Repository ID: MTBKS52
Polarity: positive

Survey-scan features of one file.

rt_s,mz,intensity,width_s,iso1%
857,600.375,4.6e2,5,44
857,633.369,2.6e2,7,44
857,263.229,1.6e2,7,-
857,599.369,2.2e2,7,-
857,616.363,1.5e2,6,-
857,615.364,1.3e2,8,-
857,533.370,1.2e2,3,-
858,617.374,2.2e2,6,-
858,355.269,9.4e1,7,34
863,540.158,8.8e1,10,-
865,506.226,1.0e2,13,-
871,465.231,9.4e2,34,-
871,1021.371,8.2e1,16,48
872,483.240,1.0e2,8,-
873,311.245,3.0e2,34,-
873,763.398,1.6e2,9,-
874,466.236,2.5e2,33,-
874,539.156,2.5e2,21,-
875,447.223,9.4e2,34,27
875,965.457,1.6e2,24,52
875,541.155,1.5e2,25,31
875,313.262,1.5e2,9,-
875,506.227,1.2e2,4,-
875,483.245,9.5e1,13,-
875,987.438,9.0e1,13,-
875,467.245,8.8e1,7,-
876,540.155,9.1e1,20,-
877,505.221,4.7e2,34,-
877,256.256,2.8e2,8,-
877,270.087,1.7e2,22,-
879,654.285,1.8e2,5,-
879,737.307,1.3e2,5,-
879,738.332,8.3e1,4,-
880,637.258,1.0e3,5,39
880,659.240,2.6e2,5,38
880,682.313,1.5e2,4,36
880,655.300,8.0e1,2,-
881,731.379,4.2e2,8,47
881,529.352,1.4e2,8,41
883,507.234,9.9e1,16,-
884,539.157,1.9e2,10,-
886,313.260,1.8e2,21,27
887,541.165,9.8e1,25,-
888,873.443,1.1e2,3,-
892,282.268,1.7e2,7,-
899,337.151,2.4e2,6,30
899,354.321,1.9e2,7,-
900,376.300,2.3e2,7,31
900,336.311,1.4e2,7,-
903,735.412,2.4e2,10,48
904,735.406,2.3e2,9,49
904,112.521,1.0e2,42,-
905,113.019,9.2e1,45,-
905,243.877,8.2e1,27,-
906,139.990,2.1e2,52,-
906,308.285,9.8e1,5,23
908,100.513,2.2e2,46,-
908,507.236,1.6e2,29,-
909,111.019,8.1e2,59,-
910,111.525,1.6e2,44,-
911,143.963,1.2e2,58,-
911,141.984,1.2e2,26,-
912,184.984,1.4e2,22,-
914,112.018,4.4e2,53,-
914,829.443,9.9e1,7,54
914,140.998,8.6e1,24,-
915,507.242,1.4e2,6,-
915,591.217,1.0e2,6,-
916,589.202,1.1e2,6,46
918,593.232,1.2e3,5,42
921,507.237,1.0e2,13,32
922,141.979,1.2e2,3,-
925,184.984,1.0e2,31,-
925,334.294,9.8e1,2,-
929,729.364,8.0e1,3,47
930,141.984,9.0e1,8,-
931,441.293,1.1e2,3,-
934,593.231,1.4e2,5,38
935,578.527,8.5e1,5,-
939,564.513,8.3e1,6,-
940,552.516,8.5e1,4,-
941,572.365,8.2e1,5,-
942,937.508,2.5e2,10,60
943,592.537,9.3e1,12,-
947,552.508,9.5e1,25,-
947,395.199,2.9e2,5,24
947,538.496,8.8e1,66,-
948,566.527,9.2e1,29,-
949,552.514,9.2e1,9,-
951,711.410,2.2e2,6,47
952,564.510,9.3e1,34,-
952,550.495,8.1e1,43,-
953,380.191,8.0e1,5,-
954,737.427,9.8e1,5,-
955,441.287,8.6e1,5,-
955,578.522,9.6e1,44,-
955,592.541,8.6e1,3,-
956,813.444,1.6e2,7,-
957,580.535,8.1e1,13,-
957,590.522,8.1e1,20,-
